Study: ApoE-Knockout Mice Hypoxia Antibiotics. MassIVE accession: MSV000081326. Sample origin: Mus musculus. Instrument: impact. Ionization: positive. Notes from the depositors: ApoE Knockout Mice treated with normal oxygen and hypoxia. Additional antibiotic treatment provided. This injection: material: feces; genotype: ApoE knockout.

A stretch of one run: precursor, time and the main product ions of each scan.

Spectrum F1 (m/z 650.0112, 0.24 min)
148.0046 100
169.9874 91
316.9811 56
365.1066 53
273.0202 43
148.0599 36
463.9815 28
280.0887 25
258.1083 24
295.0036 23
527.1558 23
398.0346 23
221.0220 22
170.9966 20

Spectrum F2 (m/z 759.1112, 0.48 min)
622.0273 100
121.0643 36
623.0295 19
138.0919 8
540.0065 5
624.0350 3
122.0673 3
103.0556 2

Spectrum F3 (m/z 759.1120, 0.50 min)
622.0272 100
121.0649 40
623.0319 18
138.0912 9
624.0360 5
122.0682 4
540.0043 4
477.9905 3
621.8978 2

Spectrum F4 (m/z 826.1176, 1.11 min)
622.0269 100
188.0714 41
189.0745 14
205.0980 11
623.0287 9
624.0333 8
146.0598 6
159.0886 5
477.9844 4
539.9976 4
621.9021 4
206.0986 3
115.0469 3
334.0832 3

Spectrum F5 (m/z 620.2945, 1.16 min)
540.0061 100
477.9886 40
558.0145 31
475.9941 24
393.9700 20
455.9892 19
415.9735 16
413.9756 15
331.9545 14
289.9424 11
541.0078 11
457.9824 7
351.9601 7
290.9253 6

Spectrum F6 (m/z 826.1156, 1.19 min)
622.0276 100
188.0721 29
623.0302 19
189.0713 10
205.0978 8
206.0994 5
144.0796 5
432.0685 4
624.0292 4
693.9586 3
188.8621 3
634.4928 3
241.0130 3
745.0876 3

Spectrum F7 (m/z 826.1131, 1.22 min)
622.0269 100
188.0707 74
205.0965 12
146.0610 11
189.0722 10
623.0370 10
539.9913 8
159.0927 7
126.0550 5
558.0034 4
207.1126 4
365.1513 4
428.1366 4
638.6022 4

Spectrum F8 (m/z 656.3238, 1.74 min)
157.0962 100
656.3210 78
185.0924 65
227.1032 60
187.1061 55
411.1877 48
569.2930 45
167.1190 30
282.1459 29
570.2990 29
437.2339 27
383.1835 26
472.2357 26
524.2701 23

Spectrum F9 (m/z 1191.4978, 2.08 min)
462.2670 100
480.2768 65
498.2875 53
463.2694 26
481.2800 20
499.2908 16
516.2971 14
1013.5762 11
1031.5867 11
337.2527 10
464.2664 8
1111.5437 8
1032.5896 7
478.2619 6

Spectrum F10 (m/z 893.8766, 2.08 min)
462.2666 100
480.2761 36
498.2858 28
463.2687 28
337.2519 22
481.2803 13
464.2666 8
499.2893 7
478.2599 6
338.2555 6
516.2971 6
319.2413 5
126.0221 4
482.2786 4

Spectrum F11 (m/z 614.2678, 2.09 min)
462.2659 100
337.2523 41
463.2694 29
480.2751 16
319.2418 12
126.0220 11
227.1426 9
338.2542 9
464.2657 8
208.0642 8
481.2776 6
199.1484 5
227.1781 4
498.2859 4

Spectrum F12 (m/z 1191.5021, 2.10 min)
462.2674 100
480.2765 70
498.2875 57
463.2679 29
481.2799 19
499.2895 19
516.2956 14
337.2531 11
1031.5841 10
464.2670 9
1013.5753 8
1032.5914 6
1014.5780 6
338.2553 6

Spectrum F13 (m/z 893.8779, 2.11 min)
462.2650 100
480.2750 61
463.2695 29
498.2873 23
337.2518 23
481.2787 17
319.2384 11
126.0216 10
478.2599 10
464.2605 9
320.2509 8
516.2944 8
499.2913 7
338.2527 6

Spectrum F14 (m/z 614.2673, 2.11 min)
462.2659 100
337.2519 47
463.2681 34
480.2769 17
227.1444 15
338.2545 13
126.0215 12
319.2421 10
208.0640 9
464.2685 8
498.2884 7
213.1628 6
481.2783 6
227.1778 6

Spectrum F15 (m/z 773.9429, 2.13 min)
480.2768 100
462.2663 51
126.0222 30
481.2795 28
337.2523 22
463.2693 17
355.2624 17
498.2859 11
338.2560 8
482.2782 8
319.2416 6
464.2662 5
208.0639 5
161.1331 4

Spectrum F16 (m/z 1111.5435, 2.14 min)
462.2672 100
480.2753 78
498.2865 47
463.2682 28
481.2800 23
337.2537 16
516.2977 14
499.2901 11
478.2585 8
482.2788 8
464.2670 7
319.2397 6
1031.5878 6
338.2517 5

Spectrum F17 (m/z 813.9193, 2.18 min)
462.2660 100
480.2770 63
126.0221 37
463.2687 35
337.2535 22
478.2610 22
481.2796 16
496.2721 14
498.2833 14
355.2631 12
464.2726 10
460.2541 9
338.2596 8
208.0665 7

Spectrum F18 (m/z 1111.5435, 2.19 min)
462.2664 100
480.2760 68
498.2877 52
463.2713 36
481.2802 21
337.2502 17
496.2716 15
478.2616 15
499.2906 13
464.2692 12
516.2953 10
514.2850 8
482.2755 7
479.2639 7

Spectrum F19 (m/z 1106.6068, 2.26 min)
591.3167 100
593.3301 35
592.3189 30
343.1658 13
594.3349 10
462.2660 4
344.1691 4
589.3004 3
467.2391 3
468.2446 3
466.2332 2
480.2779 2

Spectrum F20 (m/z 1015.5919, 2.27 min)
462.2665 100
480.2763 50
463.2683 37
337.2517 24
498.2872 22
481.2796 15
464.2741 11
516.2977 10
499.2904 7
338.2550 6
465.2773 4
591.3095 4
500.2885 4
319.2426 3

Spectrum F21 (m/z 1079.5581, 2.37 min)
591.3167 100
592.3176 40
593.3299 35
343.1645 20
589.3002 18
594.3344 14
590.2998 8
417.3336 7
464.2808 7
467.2376 6
344.1684 5
480.2732 5
399.3249 5
466.2284 5

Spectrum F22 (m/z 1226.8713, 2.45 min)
373.2742 100
355.2637 67
374.2771 20
391.2840 15
356.2664 15
817.5801 5
337.2521 4
392.2876 4
818.5837 3
409.2938 3
375.2792 3
357.2694 2

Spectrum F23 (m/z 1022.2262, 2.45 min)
373.2734 100
355.2634 83
374.2762 24
356.2663 20
391.2831 13
337.2523 7
375.2800 4
392.2856 4
357.2695 4
159.1178 3
338.2563 3
409.2935 2

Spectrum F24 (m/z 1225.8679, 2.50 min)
373.2739 100
355.2633 46
389.2681 23
353.2474 22
374.2769 22
356.2662 11
407.2786 11
371.2574 11
391.2829 10
390.2716 9
354.2504 8
408.2819 5
337.2522 5
372.2614 5

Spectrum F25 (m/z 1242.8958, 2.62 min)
373.2754 100
426.3217 39
817.5815 27
374.2776 25
355.2640 15
818.5843 13
391.2844 9
427.3247 9
799.5702 4
356.2666 4
431.2759 3
819.5859 3
375.2799 3
800.5732 2

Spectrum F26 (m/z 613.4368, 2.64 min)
355.2630 100
373.2737 85
374.2756 26
356.2649 25
247.1684 23
261.1848 13
145.1002 11
161.1328 9
227.1449 9
245.1543 8
207.1390 8
337.2510 8
213.1663 8
243.1752 8

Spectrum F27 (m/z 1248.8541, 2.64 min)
431.2772 100
373.2744 66
374.2771 48
426.3211 41
839.5616 32
427.3239 32
432.2796 28
355.2629 26
818.5826 20
356.2662 20
840.5659 17
375.2799 14
449.2874 13
819.5867 13

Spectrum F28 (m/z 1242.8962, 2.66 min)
373.2746 100
426.3217 73
817.5813 36
355.2637 35
374.2771 20
427.3245 18
818.5834 16
391.2842 11
356.2670 8
819.5872 5
431.2757 4
799.5696 4
834.6056 4
392.2878 3

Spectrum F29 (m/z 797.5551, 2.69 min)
355.2632 100
373.2737 54
356.2667 22
389.2684 15
374.2771 12
371.2568 12
353.2462 11
357.2750 8
337.2519 8
390.2702 4
161.1338 4
335.2353 3
372.2653 3
207.1398 3

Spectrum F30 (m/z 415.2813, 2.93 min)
415.2783 100
147.1153 40
161.1332 39
357.2839 34
121.1013 29
201.1661 28
163.1497 27
413.2755 26
107.0846 25
145.1005 25
227.1794 23
135.1171 21
221.1548 21
217.1952 21

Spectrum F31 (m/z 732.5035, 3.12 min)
318.2992 100
300.2904 24
319.3054 21
282.2775 19
184.0744 14
301.2913 6
283.2788 5
234.1521 5
270.2827 4
175.1474 4
95.0861 4
320.3024 3
340.2812 3
119.0867 3

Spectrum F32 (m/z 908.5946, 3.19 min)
516.3055 100
457.2325 42
517.3076 26
104.1069 20
458.2356 9
518.3141 6
357.2783 5
184.0740 3

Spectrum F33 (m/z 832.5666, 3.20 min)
299.2580 100
440.2756 56
422.2669 29
300.2609 21
379.2250 10
441.2798 10
357.2773 8
268.2624 8
216.0625 7
442.2781 5
423.2701 5
401.3401 4
155.0098 3
358.2839 3

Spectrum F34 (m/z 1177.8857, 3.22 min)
357.2804 100
358.2832 57
375.2903 40
785.5919 27
786.5948 15
339.2691 12
376.2927 8
359.2852 5
767.5797 4
357.9003 4
393.2996 4
787.5961 3
340.2716 3
358.2498 2

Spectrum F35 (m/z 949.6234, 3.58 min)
496.3396 100
184.0733 39
497.3403 27
104.1071 16
478.3263 6
498.3435 6
518.3217 3
459.2489 3
496.2311 2

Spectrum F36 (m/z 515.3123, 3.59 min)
459.2476 100
104.1076 40
313.2736 37
146.9820 27
460.2498 13
478.3270 5
314.2773 4
184.0741 3
216.9792 3
86.0957 3
164.9919 2
415.2206 2
515.3098 2
105.1097 2

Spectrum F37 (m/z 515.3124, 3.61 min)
459.2468 100
104.1072 39
146.9824 24
313.2733 23
460.2500 12
478.3263 3
314.2762 3
86.0976 3
216.9793 3
415.2228 3
515.3109 2

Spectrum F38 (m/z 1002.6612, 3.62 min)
496.3385 100
518.3203 88
184.0738 40
104.1070 35
497.3412 32
459.2486 28
519.3225 25
991.6696 19
992.6719 8
498.3456 7
460.2524 7
478.3257 7
510.3561 4
520.3266 4

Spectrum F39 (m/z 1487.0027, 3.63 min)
496.3402 100
991.6700 53
497.3429 27
992.6742 27
184.0741 9
104.1072 9
993.6768 8
498.3469 4
599.4376 3
478.3278 3
994.6779 2

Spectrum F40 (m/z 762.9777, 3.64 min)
104.1072 100
184.0742 58
459.2462 43
518.3213 42
762.9714 20
515.3135 20
478.3277 18
496.3403 13
313.2734 12
485.7780 11
460.2504 9
515.8132 9
519.3173 8
497.3422 7

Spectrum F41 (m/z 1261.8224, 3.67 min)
518.3212 100
104.1065 40
1013.6505 29
519.3239 29
459.2481 22
496.3404 19
1014.6599 16
184.0747 13
1011.1558 8
510.3587 8
459.1991 6
460.2551 6
1015.6575 6
520.3286 6

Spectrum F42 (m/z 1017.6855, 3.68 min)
184.0743 100
496.3391 56
522.3545 37
518.3201 21
104.1068 17
497.3414 16
1017.6818 12
523.3567 10
519.3239 10
459.2476 9
460.2527 4
478.3303 4
185.0771 4
498.3464 3

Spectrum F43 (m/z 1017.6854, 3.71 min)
184.0736 100
496.3385 80
522.3538 55
104.1073 33
518.3207 32
497.3421 21
459.2491 18
1017.6824 17
523.3554 17
519.3245 10
460.2526 9
185.0764 8
478.3393 4
520.3281 4

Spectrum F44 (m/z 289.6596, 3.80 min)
184.0741 100
104.1056 58
190.9616 48
216.9768 33
149.0114 30
196.9304 29
228.9788 28
256.0041 26
124.9995 26
258.0410 22
172.9521 21
86.0955 19
185.0795 18
244.0312 17

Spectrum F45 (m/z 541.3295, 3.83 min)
485.2630 100
104.1075 38
146.9814 31
339.2881 28
486.2662 14
441.2361 3
184.0744 3
86.0956 3
109.1024 3
340.2906 3
504.3390 3
105.1089 3
164.9933 2
176.9897 2

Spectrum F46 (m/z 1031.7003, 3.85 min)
522.3539 100
510.3556 96
184.0738 44
104.1067 36
523.3597 29
1031.7085 26
544.3373 20
511.3572 14
492.3381 10
532.3381 10
545.3341 9
504.3456 9
485.2632 8
512.3609 8

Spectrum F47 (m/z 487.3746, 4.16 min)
487.3758 100
469.3619 5
99.0155 4
159.0758 4
199.1043 4
117.0226 3
373.1672 3
311.3635 3
321.2585 3
141.0658 3
454.2471 3
177.1223 3
212.9422 3
470.3454 3

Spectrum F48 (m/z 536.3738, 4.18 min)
184.0731 100
104.1067 24
86.0946 12
185.0776 11
258.1065 11
125.0028 9
146.9828 9
265.2553 8
175.1185 6
120.0820 5
241.0719 5
259.1093 5
184.0281 5
266.2432 5

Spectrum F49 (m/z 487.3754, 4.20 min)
487.3756 100
343.3104 25
337.2693 10
342.3155 7
240.0958 6
341.1745 6
415.2051 6
204.1145 5
284.0046 5
344.3143 5
205.0214 5
275.1182 5
343.0751 5
215.1097 5

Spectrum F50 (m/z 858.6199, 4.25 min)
341.3039 100
482.3231 35
342.3082 17
464.3101 15
483.3278 14
421.2693 14
310.3080 10
547.3446 9
216.0614 9
546.3508 9
155.0112 8
104.1058 8
465.3167 6
487.2793 6

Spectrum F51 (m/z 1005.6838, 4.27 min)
524.3694 100
184.0740 45
525.3736 36
546.3509 15
104.1061 13
526.3753 6
506.3596 5
487.2764 5
526.2779 4
341.3008 3
526.3378 3
507.3668 2
547.3555 2
488.2878 2

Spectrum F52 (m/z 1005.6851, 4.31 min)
524.3710 100
525.3738 40
184.0743 37
546.3522 32
104.1080 29
487.2816 10
506.3558 9
526.3773 7
507.3627 4
547.3469 4
523.8984 3
185.0578 3
682.6266 3
258.1099 3

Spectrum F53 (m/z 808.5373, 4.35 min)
487.2793 100
546.3524 76
104.1066 56
184.0736 54
547.3569 35
488.2801 28
146.9818 15
105.1091 8
524.3671 8
185.0753 8
548.3584 7
806.5701 6
341.3055 5
86.0951 5

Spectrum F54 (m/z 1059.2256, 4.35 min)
524.3702 100
546.3516 79
104.1067 39
525.3704 32
487.2797 27
547.3569 26
184.0723 25
1047.7380 16
1048.7307 15
488.2836 10
506.3619 9
341.3039 6
105.1107 5
86.0990 5

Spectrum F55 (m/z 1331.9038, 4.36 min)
546.3527 100
104.1072 36
1069.7135 36
547.3570 30
487.2789 21
1070.7145 17
184.0753 14
488.2786 11
1071.7235 8
524.3721 7
105.1102 5
627.4656 4
548.3595 3
366.1369 3

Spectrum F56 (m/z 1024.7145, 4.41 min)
546.3512 100
487.2788 48
104.1066 40
547.3562 28
520.5063 15
488.2795 12
521.5109 10
725.5566 9
668.4960 7
727.5846 7
548.3611 6
749.8950 6
184.0740 5
524.3738 5

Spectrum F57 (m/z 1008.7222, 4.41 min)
546.3517 100
547.3593 38
487.2776 35
524.3693 25
104.1052 22
525.3788 13
184.0776 11
507.4906 11
546.2736 10
488.2896 9
683.6125 8
518.1757 7
670.5085 7
547.2868 6

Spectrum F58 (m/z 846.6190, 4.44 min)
546.3521 100
487.2789 73
104.1070 31
547.3563 28
488.2825 17
548.3594 7
489.2859 4
105.1116 2
146.9831 2
341.3050 2
546.2158 2
544.3448 2

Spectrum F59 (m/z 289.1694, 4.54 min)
198.1151 100
197.1100 40
199.1212 18
183.1016 17
182.0932 15
106.0635 10
180.0796 8
289.1701 8
167.0727 8
95.0900 6
170.0886 6
104.0353 6
105.0432 5
181.0906 5

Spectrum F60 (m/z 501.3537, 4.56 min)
501.3550 100
337.2740 3
184.0756 2
171.0837 2
186.0747 1
499.3163 1
102.8788 1
156.0189 1
184.1063 1
201.0816 1
444.8065 1
185.0831 1
299.1920 1
338.2792 1
